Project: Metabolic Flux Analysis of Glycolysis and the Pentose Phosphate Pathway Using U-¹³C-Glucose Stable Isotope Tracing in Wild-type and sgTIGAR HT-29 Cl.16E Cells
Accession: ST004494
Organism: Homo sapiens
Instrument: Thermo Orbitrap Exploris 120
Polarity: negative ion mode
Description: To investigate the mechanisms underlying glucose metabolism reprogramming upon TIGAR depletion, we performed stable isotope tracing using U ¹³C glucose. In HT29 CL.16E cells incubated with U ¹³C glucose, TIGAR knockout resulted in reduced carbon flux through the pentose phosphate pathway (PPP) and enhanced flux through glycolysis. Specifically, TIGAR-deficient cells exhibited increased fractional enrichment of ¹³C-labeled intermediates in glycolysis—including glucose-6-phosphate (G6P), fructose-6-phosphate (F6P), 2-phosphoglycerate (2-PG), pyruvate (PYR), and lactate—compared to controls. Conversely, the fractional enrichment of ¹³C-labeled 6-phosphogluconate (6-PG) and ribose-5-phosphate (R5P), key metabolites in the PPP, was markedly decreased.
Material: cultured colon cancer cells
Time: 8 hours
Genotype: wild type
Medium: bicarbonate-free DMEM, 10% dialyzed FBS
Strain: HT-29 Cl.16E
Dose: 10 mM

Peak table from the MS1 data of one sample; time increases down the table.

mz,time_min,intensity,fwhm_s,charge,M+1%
574.994,5.18,3.0e5,4,1,16
168.989,5.18,2.4e5,2,-,-
345.015,5.19,2.2e5,5,1,13
194.906,5.19,9.0e5,5,-,-
116.972,5.20,3.7e5,2,-,-
154.062,5.22,9.5e5,2,-,-
596.050,5.22,2.3e5,2,-,-
346.056,5.22,7.0e5,3,1,15
350.040,5.23,1.3e6,5,-,-
78.959,5.23,1.2e6,1,-,-
160.007,5.23,1.0e6,1,1,15
351.072,5.23,8.4e5,2,1,38
130.087,5.23,3.7e5,9,-,-
366.014,5.23,2.4e5,5,-,-
410.062,5.23,2.3e5,5,-,-
332.072,5.23,7.6e5,4,-,-
216.981,5.23,6.1e5,2,-,-
193.026,5.23,5.9e5,1,-,-
334.072,5.23,5.5e5,2,-,-
134.895,5.23,5.1e5,2,-,-
112.052,5.23,4.8e5,4,-,-
683.120,5.23,2.9e5,4,-,-
988.195,5.23,2.9e5,3,-,-
130.042,5.23,2.8e5,1,-,-
293.083,5.23,2.7e5,2,-,-
92.034,5.23,2.6e5,5,-,-
651.116,5.23,2.6e5,3,-,-
276.102,5.24,1.3e6,3,-,-
659.132,5.24,1.2e6,3,-,-
331.069,5.24,7.7e5,3,-,-
179.046,5.24,5.1e5,2,-,-
658.128,5.24,4.7e5,3,-,-
641.163,5.24,4.4e5,3,1,50
110.985,5.24,4.2e5,3,-,-
333.075,5.24,3.8e5,4,1,32
74.025,5.24,3.0e5,13,-,-
135.021,5.24,3.0e5,3,-,-
136.892,5.24,2.4e5,12,-,-
968.220,5.24,2.3e5,3,1,78
257.088,5.24,2.1e5,3,-,-
